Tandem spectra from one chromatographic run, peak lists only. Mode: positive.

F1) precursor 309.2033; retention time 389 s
strong (>30%): 309.204
medium (5-30%): 292.178 291.163 288.193 285.240 269.116 268.996 255.153 233.173 230.871 223.112 209.040 200.854 189.136 163.118 148.120 124.084 119.089 117.096

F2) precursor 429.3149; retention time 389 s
strong (>30%): 429.316
medium (5-30%): 427.221 426.374 416.265 412.263 376.108 362.943 315.886 281.050 245.032 226.957 179.105 121.045 89.060
weak (<5%): 427.296 327.119 325.071 309.270 223.245 218.045 168.038 157.076

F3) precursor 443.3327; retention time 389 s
strong (>30%): 443.336
medium (5-30%): 441.313 423.297 399.244 397.274 381.237 317.141 301.310 300.259 263.960 244.137 219.213 214.120 214.016 198.087 190.962 183.092 161.128 156.947 155.010 133.099
weak (<5%): 378.220

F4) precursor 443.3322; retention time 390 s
strong (>30%): 443.330
medium (5-30%): 441.383 441.216 429.372 386.312 372.947 359.155 328.094 277.258 255.124 135.126 105.033
weak (<5%): 434.151 413.075 368.098 357.204 332.813 327.848 268.275 266.282 127.041 99.984

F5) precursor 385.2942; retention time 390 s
strong (>30%): 385.293
medium (5-30%): 383.272 368.356 319.058 303.075 289.680 261.966 227.051 226.788 200.068 157.092 131.893 123.117 83.063
weak (<5%): 339.332 280.183 190.960

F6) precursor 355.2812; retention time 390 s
strong (>30%): 355.284
medium (5-30%): 353.114 332.304 314.335 312.023 295.057 290.832 273.230 245.196 149.101 147.074 131.089 117.071 103.059
weak (<5%): 353.271 331.289 296.170 290.120 286.970 272.848 244.154 132.987

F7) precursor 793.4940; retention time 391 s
strong (>30%): 793.486
medium (5-30%): 791.782 790.576 789.584 789.531 747.484 730.089 704.210 654.243 628.348 590.140 588.925 482.258 398.953 385.352 276.048 201.109 189.035 184.088 123.042 104.109 85.073

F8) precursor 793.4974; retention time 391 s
strong (>30%): 793.490
medium (5-30%): 791.588 790.584 790.283 789.537 750.569 748.493 747.491 734.223 687.210 657.159 538.618 485.331 403.281 246.967 235.086 220.038 184.074 140.072 133.084
weak (<5%): 679.083 122.058

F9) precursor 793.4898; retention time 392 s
strong (>30%): 793.487
medium (5-30%): 791.703 790.571 789.894 754.423 749.506 749.375 747.510 747.478 646.821 609.240 604.998 443.964 439.217 407.324 394.864 374.234 280.993 233.894 184.069 151.012 99.115

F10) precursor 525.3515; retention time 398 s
strong (>30%): 525.355 184.073
medium (5-30%): 523.352 522.354 509.409 489.327 469.264 423.188 421.271 352.292 348.131 342.304 341.303 340.280 311.257 186.123 160.070 153.097 125.002 117.088 104.105 81.030

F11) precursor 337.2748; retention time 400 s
strong (>30%): 337.274
medium (5-30%): 335.255 335.190 321.136 316.177 294.272 268.962 252.090 221.229 152.136 126.025 84.079

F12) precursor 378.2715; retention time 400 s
strong (>30%): 378.273 195.124
medium (5-30%): 361.327 360.245 355.861 335.286 333.327 287.243 273.914 273.118 263.963 234.070 211.972 195.972 173.084 172.980 171.117 169.033 136.114 125.059 125.023 114.026

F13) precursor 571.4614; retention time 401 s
strong (>30%): 571.467 371.227 313.271 177.114 133.085
medium (5-30%): 569.278 556.290 512.324 459.059 406.328 388.295 380.077 335.182 329.116 315.281 261.035 195.982 167.104 146.090 144.112 135.091 89.056

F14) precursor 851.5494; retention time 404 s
strong (>30%): 848.580 847.575 807.518 806.518 806.037 805.533 804.160 763.451 651.165 632.269 476.160 451.189 406.122 377.259 324.355 319.212 280.841 279.946 266.278 232.112 140.066 88.044

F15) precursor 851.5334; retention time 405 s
strong (>30%): 851.533
medium (5-30%): 848.574 805.549 266.086 224.103
weak (<5%): 847.576 783.774 701.316 643.194 638.094 493.192 474.310 377.263 361.094 337.207 286.991 271.153 236.989 232.050 192.888 142.950 136.915

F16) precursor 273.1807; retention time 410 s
strong (>30%): 273.179
medium (5-30%): 271.286 271.034 249.239 245.229 232.098 231.235 230.226 212.212 191.183 190.100 153.131 144.091 139.111 138.137
weak (<5%): 254.241 232.210 184.076

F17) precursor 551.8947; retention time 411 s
strong (>30%): 551.891 545.398 544.671 530.385 445.116 393.236 366.065 341.308 331.192 291.207 290.256 273.171 244.171 238.877 233.163 175.139 124.996 117.092 114.085 106.044 99.078 81.036

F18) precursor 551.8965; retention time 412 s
strong (>30%): 550.262 549.295 542.133 503.306 481.729 421.035 414.321 375.933 351.339 337.142 321.131 301.138 290.044 252.940 233.152 189.931 178.082 175.131 155.006 117.089 114.091 81.033

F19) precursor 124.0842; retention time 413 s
strong (>30%): 124.087
medium (5-30%): 84.047
weak (<5%): 79.049

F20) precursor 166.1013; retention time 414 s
strong (>30%): 124.088
medium (5-30%): 149.072 138.089 125.986 125.070 124.066 84.960
weak (<5%): 108.080

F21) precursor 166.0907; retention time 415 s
strong (>30%): 124.086
medium (5-30%): 162.005 148.070 143.994 125.083 125.069 102.967 84.960 84.044

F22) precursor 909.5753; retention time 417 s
strong (>30%): 909.579
medium (5-30%): 906.624 905.632 863.571 640.674 472.865 251.136 146.986 104.111 87.039
weak (<5%): 864.606 842.890 765.346 578.328 578.190 577.014 559.793 412.935 354.240 350.974 116.928 88.045

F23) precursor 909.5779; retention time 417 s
strong (>30%): 909.572
medium (5-30%): 906.638 905.610 863.582 793.624 87.044
weak (<5%): 905.678 898.954 870.979 805.529 800.970 790.100 658.995 518.970 397.912 358.047 311.140 296.013 291.136 279.123 224.993 120.990

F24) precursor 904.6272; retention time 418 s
strong (>30%): 904.639 863.602 782.779 604.598 262.183 87.044
medium (5-30%): 878.193 873.703 843.042 792.922 701.421 654.151 651.000 645.009 583.236 530.133 444.147 353.914 283.902 203.094 180.963 88.051

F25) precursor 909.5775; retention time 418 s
strong (>30%): 909.572
medium (5-30%): 905.636 905.539 864.869 864.595 863.559 805.542 766.318 746.476 623.591 583.254 512.264 439.266 383.041 366.141 355.201 279.048 277.141 141.057 139.075 87.044
weak (<5%): 608.334

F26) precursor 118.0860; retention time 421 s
strong (>30%): 118.087
medium (5-30%): 118.124

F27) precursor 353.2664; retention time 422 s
strong (>30%): 353.264
medium (5-30%): 338.337 313.287 311.256 305.251 296.230 234.041 233.116 233.029 229.148 221.132 184.069 149.060 131.090 119.084 99.117 95.015 83.084
weak (<5%): 213.123 141.090 132.085 118.003

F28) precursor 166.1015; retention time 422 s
strong (>30%): 124.087
medium (5-30%): 143.995 126.100 125.073 120.082 117.068 107.062 84.958 83.059

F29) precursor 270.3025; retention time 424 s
strong (>30%): 230.139 229.216 214.023 205.034 197.148 164.147 141.073 136.938 124.085 93.067 85.098 81.070

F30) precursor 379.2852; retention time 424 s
strong (>30%): 377.290 377.261 362.974 361.239 332.159 298.981 277.840 274.084 257.158 229.109 165.020 155.104 151.090 147.117

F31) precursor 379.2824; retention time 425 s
strong (>30%): 379.283
medium (5-30%): 267.125 184.071 122.101 113.011 85.101
weak (<5%): 377.772 377.314 377.178 363.295 349.201 343.226 259.048 237.115 234.070 195.972 191.070 172.951 128.151

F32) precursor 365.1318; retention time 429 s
strong (>30%): 337.206
medium (5-30%): 363.215 362.378 355.210 319.191 319.164 307.185 304.107 268.303 240.920 239.103 230.115 198.981 174.074 151.099 111.119 96.091 81.041

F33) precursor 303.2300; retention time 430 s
strong (>30%): 303.229
medium (5-30%): 259.226 252.074 213.110 194.893 193.206 179.114 169.070 161.138 155.965
weak (<5%): 261.086 213.940 190.964 187.132

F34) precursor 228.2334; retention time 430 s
strong (>30%): 228.235
medium (5-30%): 210.228 186.957 158.011 135.113 97.066 87.972 84.079 81.064
weak (<5%): 155.069 123.110 97.101 83.082

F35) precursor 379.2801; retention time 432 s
strong (>30%): 377.316 361.294 342.192 337.176 309.133 291.200 282.190 250.159 204.984

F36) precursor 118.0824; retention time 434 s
strong (>30%): 118.086
medium (5-30%): 100.115

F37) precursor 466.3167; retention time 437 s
strong (>30%): 448.324 423.289 392.292 312.325 295.318 294.318
medium (5-30%): 464.304 463.302 450.289 449.341 426.263 424.295 420.293 407.245 378.260 345.113 313.338 198.049 158.043 142.019 107.093 84.079

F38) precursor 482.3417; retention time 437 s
strong (>30%): 341.306
medium (5-30%): 465.329 421.266 421.201 398.170 380.177 342.288 341.701 337.091 324.223 310.300 299.203 290.888 267.269 216.067 215.782 162.115 154.996 125.001 123.087 101.070 98.985

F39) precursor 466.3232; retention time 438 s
strong (>30%): 466.327 295.319 294.314
medium (5-30%): 464.313 464.280 321.199 314.279 313.330 312.328 307.133 294.282 283.175 260.024 239.130 188.046 177.122 147.091 143.088 140.066 135.006 97.104 84.082

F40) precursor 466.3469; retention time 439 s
strong (>30%): 464.317 312.326 294.317
medium (5-30%): 464.275 423.022 412.907 377.963 327.290 304.851 294.247 241.117 239.146 222.996 177.109 165.090 155.013 150.059 134.031 133.082 128.952 123.117 98.978

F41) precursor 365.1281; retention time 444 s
strong (>30%): 355.961 319.680 295.133 281.138 267.849 266.968 265.974 265.895 250.968 191.102 165.015 149.102 149.025 122.984 90.975
medium (5-30%): 348.285 197.008

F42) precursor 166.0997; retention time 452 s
strong (>30%): 166.097 124.086
medium (5-30%): 126.021 125.091
weak (<5%): 151.005 150.085 149.083 148.084 120.077 107.064 83.059 81.043 81.025

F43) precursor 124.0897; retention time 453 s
strong (>30%): 124.087
weak (<5%): 105.046 99.948 84.042 83.058

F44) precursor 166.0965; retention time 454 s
strong (>30%): 166.099 124.088
medium (5-30%): 133.052 125.088 125.072
weak (<5%): 148.091 124.061 121.086 107.057 84.061 83.058 81.040

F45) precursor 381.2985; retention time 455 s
strong (>30%): 381.299
medium (5-30%): 363.230 360.214 359.190 341.187 340.188 340.134 339.181 322.101 313.173 293.126 273.146 250.093 239.114 237.115 233.225 203.023 191.080 189.007 144.997 142.147 128.958

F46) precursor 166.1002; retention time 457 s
strong (>30%): 166.100 124.085
medium (5-30%): 132.034 125.081 108.005 107.063
weak (<5%): 151.012 149.086 148.090 145.034 125.051 124.062 122.079 121.102 84.958

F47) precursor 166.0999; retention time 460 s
strong (>30%): 166.097 124.087
medium (5-30%): 148.091 125.090 124.057 84.040 83.059
weak (<5%): 150.058 149.061 147.083 126.057 125.072 97.074 82.023 81.038

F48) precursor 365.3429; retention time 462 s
strong (>30%): 363.144 244.152 235.091 216.121 214.930 197.053 191.111 149.025 109.099 99.080
medium (5-30%): 350.387 335.331 319.942 294.934 263.201 249.076 140.982 123.040

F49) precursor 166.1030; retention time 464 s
strong (>30%): 124.087
medium (5-30%): 148.090 125.084
weak (<5%): 150.063 138.070 126.056 123.043 120.084 84.046 83.057

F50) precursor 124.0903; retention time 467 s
strong (>30%): 124.086
weak (<5%): 116.973 102.003 83.061 82.062

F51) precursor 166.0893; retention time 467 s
strong (>30%): 124.087
medium (5-30%): 125.072
weak (<5%): 164.119 123.095 108.044 107.063 82.018 80.946

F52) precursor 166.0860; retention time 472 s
strong (>30%): 124.086
medium (5-30%): 148.086 140.017 125.090 125.071 107.061 83.059
weak (<5%): 149.095 124.058 123.094 120.973 120.076

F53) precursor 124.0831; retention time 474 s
strong (>30%): 124.087
weak (<5%): 83.058

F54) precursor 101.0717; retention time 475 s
strong (>30%): 101.070
medium (5-30%): 100.112
weak (<5%): 101.113 100.076

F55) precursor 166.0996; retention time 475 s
strong (>30%): 166.098 124.087
medium (5-30%): 125.086 125.074 124.061 107.059
weak (<5%): 150.055 149.070 148.114 147.070 142.058 126.147 120.077 116.040 108.999 84.044

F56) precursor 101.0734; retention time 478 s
strong (>30%): 101.071
medium (5-30%): 83.085

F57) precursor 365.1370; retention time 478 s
strong (>30%): 365.137
medium (5-30%): 363.185 309.094 299.163 297.145 274.882 249.108 246.192 197.059 191.068 183.124 167.065 161.019 140.070 123.041 80.946

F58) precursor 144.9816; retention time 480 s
strong (>30%): 121.967
medium (5-30%): 144.982 104.044 85.039
weak (<5%): 131.956 121.929

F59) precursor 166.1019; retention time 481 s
strong (>30%): 166.098 124.087
medium (5-30%): 149.084 125.089 125.071 83.061
weak (<5%): 148.094 148.062 124.057 120.082 110.095 107.066

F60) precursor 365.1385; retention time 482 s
strong (>30%): 365.136
medium (5-30%): 363.245 363.173 358.219 320.164 320.115 309.117 254.060 249.116 226.947 184.888 169.132 158.973 82.944
weak (<5%): 359.259 308.152 307.123 287.275 267.124 253.876 160.963

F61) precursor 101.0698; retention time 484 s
strong (>30%): 101.072
medium (5-30%): 83.084

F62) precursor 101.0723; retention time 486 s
strong (>30%): 101.071
medium (5-30%): 83.082

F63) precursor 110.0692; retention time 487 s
strong (>30%): 110.071 97.009 88.001
medium (5-30%): 106.013 100.013 99.892 84.935

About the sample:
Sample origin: Homo sapiens
Mass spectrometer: impact
Material: feces
Clinical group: healthy
Extract: ethanol-water (9:1)
Method: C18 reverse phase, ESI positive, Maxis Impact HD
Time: day 6
Project: Malawi Legume Study
Keywords: Stool, metabolomics
